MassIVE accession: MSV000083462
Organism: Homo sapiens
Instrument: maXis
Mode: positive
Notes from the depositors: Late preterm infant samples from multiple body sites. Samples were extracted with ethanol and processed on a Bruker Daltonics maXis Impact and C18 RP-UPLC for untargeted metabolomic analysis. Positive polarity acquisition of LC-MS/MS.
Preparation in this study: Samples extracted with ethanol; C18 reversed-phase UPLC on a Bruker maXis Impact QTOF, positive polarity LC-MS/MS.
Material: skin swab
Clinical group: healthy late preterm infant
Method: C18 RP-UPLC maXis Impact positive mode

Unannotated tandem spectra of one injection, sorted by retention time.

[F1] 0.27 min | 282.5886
(119.020, 16%)
(127.039, 20%)
(143.019, 52%)
(147.041, 26%)
(155.020, 56%)
(161.028, 64%)
(162.040, 25%)
(167.018, 18%)
(173.029, 100%)
(174.034, 20%)
(177.009, 18%)
(183.050, 30%)
(185.030, 53%)
(187.032, 15%)
(192.056, 29%)
(203.040, 43%)
(204.043, 16%)
(221.053, 21%)

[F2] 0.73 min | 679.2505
(337.105, 65%)
(338.108, 7%)
(365.136, 100%)
(366.139, 25%)

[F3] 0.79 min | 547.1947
(233.077, 16%)
(337.105, 100%)
(338.108, 22%)

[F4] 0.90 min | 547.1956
(233.078, 13%)
(337.105, 100%)
(338.108, 20%)

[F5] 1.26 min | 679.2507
(337.105, 46%)
(338.108, 12%)
(365.137, 100%)
(366.140, 21%)

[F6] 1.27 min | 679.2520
(337.106, 56%)
(338.104, 9%)
(365.138, 100%)
(366.142, 21%)

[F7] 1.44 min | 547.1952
(233.078, 13%)
(337.104, 100%)
(338.108, 19%)

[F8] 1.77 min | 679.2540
(337.105, 58%)
(338.108, 11%)
(365.137, 100%)
(366.141, 23%)

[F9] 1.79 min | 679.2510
(337.104, 45%)
(338.110, 11%)
(365.136, 100%)
(366.139, 20%)
(367.145, 4%)

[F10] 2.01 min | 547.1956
(233.078, 15%)
(337.106, 100%)
(338.108, 21%)

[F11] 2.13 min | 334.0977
(105.033, 19%)
(149.060, 100%)
(150.064, 8%)

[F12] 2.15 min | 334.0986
(105.034, 30%)
(149.059, 100%)
(150.065, 18%)

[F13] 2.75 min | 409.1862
(124.041, 8%)
(139.044, 8%)
(163.111, 6%)
(268.081, 10%)
(347.173, 6%)
(391.193, 68%)
(392.199, 11%)
(393.200, 5%)
(407.193, 23%)
(409.191, 100%)

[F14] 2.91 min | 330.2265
(105.034, 20%)
(116.107, 15%)
(123.116, 7%)
(149.060, 100%)
(150.064, 8%)

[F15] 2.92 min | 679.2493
(337.105, 52%)
(338.109, 9%)
(365.137, 100%)
(366.140, 25%)

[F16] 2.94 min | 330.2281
(105.034, 21%)
(116.106, 5%)
(149.060, 100%)
(150.063, 10%)

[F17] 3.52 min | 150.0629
(77.040, 12%)
(95.051, 25%)
(105.034, 100%)
(106.036, 10%)

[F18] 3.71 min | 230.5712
(77.040, 4%)
(95.051, 9%)
(105.034, 100%)
(106.037, 12%)
(149.059, 58%)
(150.063, 7%)
(160.992, 10%)
(179.001, 24%)
(197.012, 45%)
(198.017, 5%)
(215.023, 61%)
(216.027, 6%)

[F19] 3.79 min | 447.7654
(89.060, 45%)
(133.085, 100%)
(144.079, 24%)
(149.061, 26%)
(166.090, 19%)
(177.113, 58%)
(178.111, 18%)
(188.102, 17%)
(221.131, 20%)
(233.078, 94%)
(234.081, 56%)
(235.085, 76%)
(251.075, 18%)
(425.224, 33%)
(445.223, 23%)

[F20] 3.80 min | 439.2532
(89.060, 7%)
(133.084, 11%)
(233.078, 100%)
(437.248, 19%)

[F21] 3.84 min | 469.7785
(89.061, 89%)
(133.085, 87%)
(144.076, 40%)
(166.088, 17%)
(177.115, 39%)
(221.134, 17%)
(233.072, 25%)
(261.110, 56%)
(271.134, 17%)
(451.258, 17%)
(467.262, 100%)
(468.268, 43%)

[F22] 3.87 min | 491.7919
(89.061, 79%)
(102.069, 13%)
(105.033, 17%)
(124.083, 14%)
(131.070, 12%)
(133.086, 100%)
(134.091, 12%)
(144.077, 22%)
(151.036, 12%)
(155.099, 19%)
(165.092, 12%)
(166.092, 18%)
(175.096, 12%)
(177.111, 38%)
(221.138, 23%)
(262.133, 19%)
(279.156, 12%)
(301.093, 27%)

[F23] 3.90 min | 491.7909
(89.061, 45%)
(111.075, 17%)
(124.081, 22%)
(133.086, 100%)
(144.077, 18%)
(177.110, 61%)
(221.139, 20%)
(303.144, 32%)
(489.172, 16%)
(489.268, 26%)
(490.279, 15%)

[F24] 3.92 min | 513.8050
(89.062, 28%)
(109.100, 19%)
(127.037, 15%)
(133.087, 100%)
(135.115, 33%)
(137.095, 27%)
(144.076, 37%)
(145.050, 19%)
(149.097, 14%)
(155.099, 16%)
(166.089, 34%)
(175.149, 20%)
(177.112, 59%)
(181.049, 13%)
(191.142, 24%)
(193.157, 25%)
(211.167, 24%)
(221.138, 16%)

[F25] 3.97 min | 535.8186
(80.057, 14%)
(89.061, 41%)
(102.068, 12%)
(133.086, 100%)
(144.075, 19%)
(166.091, 21%)
(175.097, 13%)
(177.114, 35%)
(188.105, 10%)
(221.137, 18%)
(277.100, 11%)
(325.128, 21%)
(333.060, 11%)
(335.196, 13%)
(337.106, 33%)
(347.170, 16%)
(533.285, 21%)
(534.298, 14%)

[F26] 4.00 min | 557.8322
(89.061, 60%)
(133.085, 100%)
(134.085, 12%)
(144.079, 31%)
(149.060, 12%)
(155.100, 11%)
(166.090, 38%)
(177.113, 57%)
(181.049, 14%)
(188.101, 12%)
(221.143, 14%)
(259.085, 28%)
(277.096, 81%)
(295.099, 11%)
(349.166, 11%)
(555.198, 16%)
(555.251, 10%)
(555.340, 12%)

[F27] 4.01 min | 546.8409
(89.060, 6%)
(133.086, 10%)
(144.078, 5%)
(177.112, 5%)
(233.079, 11%)
(337.104, 100%)
(338.107, 17%)
(545.199, 8%)

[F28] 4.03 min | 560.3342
(80.056, 17%)
(89.061, 66%)
(102.069, 21%)
(124.078, 13%)
(133.086, 100%)
(144.076, 28%)
(149.061, 11%)
(155.101, 10%)
(175.093, 8%)
(177.112, 37%)
(221.142, 9%)
(233.078, 9%)
(249.150, 16%)
(337.107, 78%)
(351.171, 12%)
(557.301, 18%)
(557.804, 21%)
(558.304, 8%)

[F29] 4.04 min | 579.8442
(89.062, 26%)
(102.068, 12%)
(133.086, 100%)
(144.077, 32%)
(155.100, 10%)
(166.089, 35%)
(177.111, 51%)
(178.115, 9%)
(188.102, 10%)
(221.136, 16%)
(265.158, 7%)
(267.153, 23%)
(309.187, 7%)
(337.103, 33%)
(338.104, 11%)
(366.143, 12%)
(577.315, 19%)
(578.332, 9%)

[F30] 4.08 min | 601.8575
(89.061, 56%)
(133.086, 100%)
(144.075, 31%)
(146.094, 11%)
(166.090, 15%)
(175.100, 8%)
(177.112, 35%)
(188.104, 25%)
(221.142, 16%)
(261.107, 16%)
(285.064, 9%)
(287.124, 9%)
(337.104, 21%)
(365.138, 27%)
(407.055, 18%)
(408.056, 11%)
(409.048, 9%)

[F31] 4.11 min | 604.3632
(80.056, 18%)
(89.061, 77%)
(102.068, 45%)
(124.080, 15%)
(133.085, 100%)
(144.077, 46%)
(146.095, 24%)
(155.103, 21%)
(166.089, 15%)
(177.111, 50%)
(221.136, 29%)
(289.139, 34%)
(291.155, 24%)
(337.098, 23%)
(338.113, 19%)
(365.137, 73%)
(601.326, 20%)
(601.828, 19%)

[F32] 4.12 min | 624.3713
(540.005, 10%)
(622.028, 100%)

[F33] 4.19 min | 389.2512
(107.088, 3%)
(147.118, 4%)
(215.014, 4%)
(227.131, 4%)
(231.081, 3%)
(235.102, 4%)
(276.079, 4%)
(305.082, 4%)
(333.170, 5%)
(337.106, 4%)
(373.199, 5%)
(389.250, 100%)

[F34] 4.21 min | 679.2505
(133.087, 8%)
(337.104, 59%)
(338.108, 12%)
(363.178, 5%)
(365.137, 100%)
(365.191, 6%)
(366.138, 21%)
(367.142, 6%)
(367.211, 4%)

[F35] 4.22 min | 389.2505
(109.065, 3%)
(145.102, 3%)
(149.057, 4%)
(215.020, 4%)
(277.104, 4%)
(333.153, 3%)
(389.251, 100%)

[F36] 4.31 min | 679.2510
(337.104, 48%)
(338.111, 9%)
(365.136, 100%)
(365.197, 6%)
(366.141, 22%)

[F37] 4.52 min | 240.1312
(95.050, 5%)
(105.034, 100%)
(106.037, 10%)
(163.076, 21%)

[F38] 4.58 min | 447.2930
(83.086, 2%)
(97.101, 2%)
(125.095, 3%)
(149.095, 2%)
(151.108, 2%)
(171.101, 2%)
(179.002, 3%)
(197.012, 4%)
(215.020, 4%)
(227.121, 4%)
(243.122, 2%)
(245.143, 2%)
(261.110, 4%)
(313.106, 3%)
(335.183, 6%)
(431.244, 2%)
(445.217, 4%)
(447.291, 100%)

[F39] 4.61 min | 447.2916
(105.034, 3%)
(151.114, 3%)
(163.076, 5%)
(171.101, 4%)
(179.004, 4%)
(189.113, 5%)
(197.011, 8%)
(215.023, 17%)
(227.131, 6%)
(245.133, 3%)
(251.124, 3%)
(261.110, 8%)
(295.078, 3%)
(313.092, 3%)
(335.178, 4%)
(413.217, 3%)
(445.225, 4%)
(447.293, 100%)

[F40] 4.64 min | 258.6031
(105.034, 100%)
(106.038, 18%)
(160.990, 5%)
(163.075, 33%)
(164.077, 7%)
(179.001, 16%)
(197.011, 32%)
(198.014, 8%)
(215.023, 33%)

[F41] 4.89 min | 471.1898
(125.095, 6%)
(171.096, 7%)
(209.055, 6%)
(209.118, 6%)
(213.114, 8%)
(227.060, 28%)
(245.071, 69%)
(246.073, 17%)
(259.086, 15%)
(261.110, 15%)
(263.080, 97%)
(264.083, 12%)
(283.080, 11%)
(301.096, 68%)
(302.100, 9%)
(319.110, 35%)
(415.166, 6%)
(471.190, 100%)

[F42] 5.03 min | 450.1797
(149.062, 12%)
(193.119, 20%)
(276.191, 10%)
(290.209, 31%)
(291.217, 13%)
(333.092, 33%)
(333.208, 10%)
(337.168, 9%)
(447.231, 25%)
(447.286, 24%)
(448.244, 18%)
(448.289, 13%)
(450.181, 100%)

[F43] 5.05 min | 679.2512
(337.103, 65%)
(338.107, 13%)
(351.216, 5%)
(353.225, 6%)
(365.136, 100%)
(366.139, 28%)
(367.117, 5%)
(367.142, 5%)
(369.196, 4%)
(385.191, 5%)

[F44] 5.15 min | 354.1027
(119.085, 23%)
(137.094, 30%)
(354.100, 100%)

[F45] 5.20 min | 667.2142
(337.105, 55%)
(338.108, 11%)
(353.099, 100%)
(354.104, 17%)

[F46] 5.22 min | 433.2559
(81.072, 21%)
(125.095, 47%)
(149.059, 50%)
(153.094, 24%)
(189.118, 25%)
(203.076, 23%)
(227.127, 42%)
(245.077, 25%)
(245.136, 35%)
(335.178, 32%)
(431.239, 53%)
(431.262, 71%)
(433.258, 100%)

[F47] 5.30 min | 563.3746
(125.097, 2%)
(178.119, 2%)
(183.117, 2%)
(189.112, 2%)
(213.112, 2%)
(226.065, 2%)
(227.132, 4%)
(245.140, 2%)
(286.101, 1%)
(337.116, 2%)
(353.096, 3%)
(355.181, 2%)
(373.182, 2%)
(397.216, 2%)
(415.240, 3%)
(560.329, 2%)
(561.342, 9%)
(563.376, 100%)

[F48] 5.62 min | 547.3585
(107.085, 7%)
(125.096, 21%)
(143.109, 8%)
(171.102, 16%)
(189.112, 18%)
(217.148, 8%)
(227.127, 8%)
(233.079, 21%)
(245.139, 18%)
(337.104, 100%)
(338.109, 26%)
(359.248, 13%)
(369.227, 7%)
(387.236, 37%)
(388.248, 5%)
(529.327, 8%)
(545.291, 9%)
(545.344, 29%)

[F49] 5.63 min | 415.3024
(149.059, 7%)
(227.133, 5%)
(413.286, 9%)
(415.303, 100%)

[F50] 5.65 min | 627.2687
(213.113, 15%)
(227.128, 36%)
(228.134, 9%)
(245.067, 9%)
(263.079, 13%)
(401.148, 8%)
(439.164, 25%)
(440.166, 11%)
(453.177, 18%)
(457.176, 24%)
(458.178, 6%)
(471.192, 7%)
(565.227, 5%)
(624.032, 100%)
(625.036, 17%)
(625.246, 8%)
(625.315, 14%)
(627.265, 76%)

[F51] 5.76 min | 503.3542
(107.087, 4%)
(123.037, 4%)
(149.061, 7%)
(179.111, 4%)
(229.162, 4%)
(317.173, 22%)
(399.150, 5%)
(501.332, 28%)
(503.354, 100%)

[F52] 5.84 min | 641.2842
(189.116, 5%)
(227.127, 49%)
(228.134, 8%)
(245.070, 12%)
(263.081, 24%)
(301.096, 8%)
(335.223, 12%)
(337.101, 5%)
(337.232, 5%)
(338.105, 6%)
(397.155, 6%)
(415.168, 10%)
(453.179, 68%)
(454.183, 20%)
(471.190, 28%)
(472.196, 8%)
(639.326, 12%)
(641.283, 100%)

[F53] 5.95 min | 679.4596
(335.220, 10%)
(337.104, 35%)
(337.233, 4%)
(338.107, 6%)
(349.144, 4%)
(363.121, 5%)
(365.135, 69%)
(365.193, 5%)
(365.224, 4%)
(366.138, 18%)
(367.151, 5%)
(367.208, 24%)
(368.208, 4%)
(369.197, 3%)
(381.130, 4%)
(385.183, 5%)
(677.442, 9%)
(679.458, 100%)

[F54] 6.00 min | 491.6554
(105.034, 29%)
(149.060, 52%)
(150.063, 5%)
(197.012, 6%)
(215.023, 10%)
(267.054, 6%)
(285.064, 8%)
(334.096, 100%)
(335.099, 12%)
(371.081, 12%)
(389.090, 9%)
(475.107, 28%)
(476.110, 8%)

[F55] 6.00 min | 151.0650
(77.040, 20%)
(95.050, 29%)
(105.036, 100%)
(106.038, 16%)
(149.060, 19%)

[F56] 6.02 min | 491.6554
(105.034, 28%)
(149.060, 51%)
(150.063, 5%)
(197.012, 6%)
(215.022, 9%)
(267.054, 6%)
(285.064, 8%)
(334.096, 100%)
(335.099, 13%)
(371.080, 12%)
(389.090, 8%)
(475.107, 28%)
(476.110, 8%)

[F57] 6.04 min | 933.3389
(469.048, 8%)
(619.225, 100%)
(620.228, 35%)
(621.227, 11%)
(637.235, 10%)

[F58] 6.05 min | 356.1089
(105.034, 39%)
(119.049, 11%)
(149.060, 100%)
(150.063, 5%)
(197.011, 6%)
(215.023, 10%)
(311.080, 5%)

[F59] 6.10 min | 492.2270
(105.034, 32%)
(149.060, 56%)
(150.063, 5%)
(197.012, 6%)
(215.023, 9%)
(267.054, 6%)
(285.065, 8%)
(334.096, 100%)
(335.099, 10%)
(371.080, 13%)
(389.091, 8%)
(475.107, 28%)
(476.111, 8%)

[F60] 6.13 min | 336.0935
(95.049, 5%)
(105.034, 95%)
(106.038, 9%)
(149.060, 100%)
(150.063, 16%)
(160.991, 10%)
(179.001, 30%)
(197.012, 49%)
(198.015, 4%)
(215.023, 79%)
(216.027, 5%)
(233.032, 5%)
(267.055, 10%)
(285.064, 10%)

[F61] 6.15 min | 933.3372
(469.046, 8%)
(619.224, 100%)
(620.228, 32%)
(621.227, 10%)
(637.235, 10%)
(638.239, 4%)
(669.329, 4%)

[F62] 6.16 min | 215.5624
(77.039, 10%)
(95.050, 7%)
(105.034, 65%)
(106.038, 8%)
(160.992, 26%)
(165.994, 7%)
(179.002, 58%)
(187.116, 6%)
(197.013, 100%)

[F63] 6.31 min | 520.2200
(104.108, 9%)
(149.060, 100%)
(150.058, 8%)
(157.085, 15%)
(163.075, 22%)
(184.072, 34%)
(193.082, 13%)
(261.106, 16%)
(287.092, 8%)
(305.098, 15%)
(333.205, 8%)
(373.225, 9%)
(409.121, 12%)
(517.245, 8%)
(517.316, 20%)
(517.365, 24%)
(518.320, 20%)
(518.401, 8%)

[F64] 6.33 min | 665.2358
(337.105, 58%)
(338.108, 11%)
(351.120, 100%)
(352.125, 21%)

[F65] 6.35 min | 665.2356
(337.105, 67%)
(338.107, 13%)
(351.121, 100%)
(352.124, 21%)

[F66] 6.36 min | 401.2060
(105.034, 15%)
(149.061, 23%)
(156.077, 9%)
(197.007, 7%)
(215.021, 18%)
(271.069, 8%)
(312.190, 5%)
(345.146, 36%)
(371.082, 6%)
(399.187, 6%)
(399.301, 8%)
(401.208, 100%)

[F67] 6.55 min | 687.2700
(163.075, 6%)
(289.117, 4%)
(291.098, 4%)
(345.181, 100%)
(346.185, 19%)
(347.160, 21%)
(365.136, 44%)
(366.139, 18%)
(387.166, 4%)
(653.325, 5%)

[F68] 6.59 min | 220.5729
(77.041, 19%)
(105.036, 75%)
(106.037, 7%)
(117.000, 8%)
(150.985, 36%)
(160.992, 18%)
(168.995, 19%)
(179.001, 43%)
(197.012, 55%)
(209.021, 5%)
(212.984, 7%)
(215.023, 100%)
(216.027, 8%)

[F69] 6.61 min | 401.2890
(105.035, 4%)
(115.959, 3%)
(133.970, 3%)
(149.058, 4%)
(163.076, 12%)
(199.025, 2%)
(215.021, 3%)
(383.293, 3%)
(399.269, 8%)
(399.313, 5%)
(401.288, 100%)

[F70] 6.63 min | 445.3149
(105.033, 5%)
(121.100, 3%)
(149.065, 4%)
(153.096, 3%)
(157.103, 4%)
(163.078, 8%)
(213.127, 3%)
(371.222, 3%)
(419.178, 4%)
(443.217, 4%)
(443.301, 12%)
(445.315, 100%)

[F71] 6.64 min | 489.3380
(105.034, 8%)
(163.074, 5%)
(167.100, 4%)
(401.172, 4%)
(419.180, 7%)
(421.135, 5%)
(487.322, 21%)
(489.340, 100%)

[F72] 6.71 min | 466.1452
(105.033, 46%)
(106.037, 10%)
(125.092, 6%)
(147.117, 6%)
(149.058, 28%)
(163.028, 23%)
(163.076, 11%)
(179.001, 6%)
(181.031, 8%)
(197.012, 12%)
(215.022, 14%)
(243.058, 7%)
(267.055, 9%)
(285.066, 14%)
(293.034, 10%)
(295.071, 100%)
(311.043, 23%)
(337.061, 6%)

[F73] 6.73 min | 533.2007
(105.034, 83%)
(106.038, 6%)
(163.075, 96%)
(164.079, 11%)
(179.002, 5%)
(197.012, 9%)
(215.023, 13%)
(301.109, 31%)
(362.128, 100%)
(363.130, 14%)
(381.101, 14%)
(399.112, 50%)
(400.114, 11%)
(503.138, 89%)
(504.142, 26%)
(505.143, 6%)
(521.147, 33%)
(522.151, 11%)

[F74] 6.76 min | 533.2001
(105.034, 80%)
(106.037, 7%)
(149.060, 8%)
(163.075, 100%)
(164.079, 11%)
(197.012, 10%)
(215.023, 13%)
(301.109, 33%)
(362.127, 78%)
(363.130, 11%)
(381.101, 16%)
(399.111, 55%)
(400.115, 11%)
(503.138, 91%)
(504.140, 27%)
(505.143, 5%)
(521.148, 29%)
(522.152, 9%)
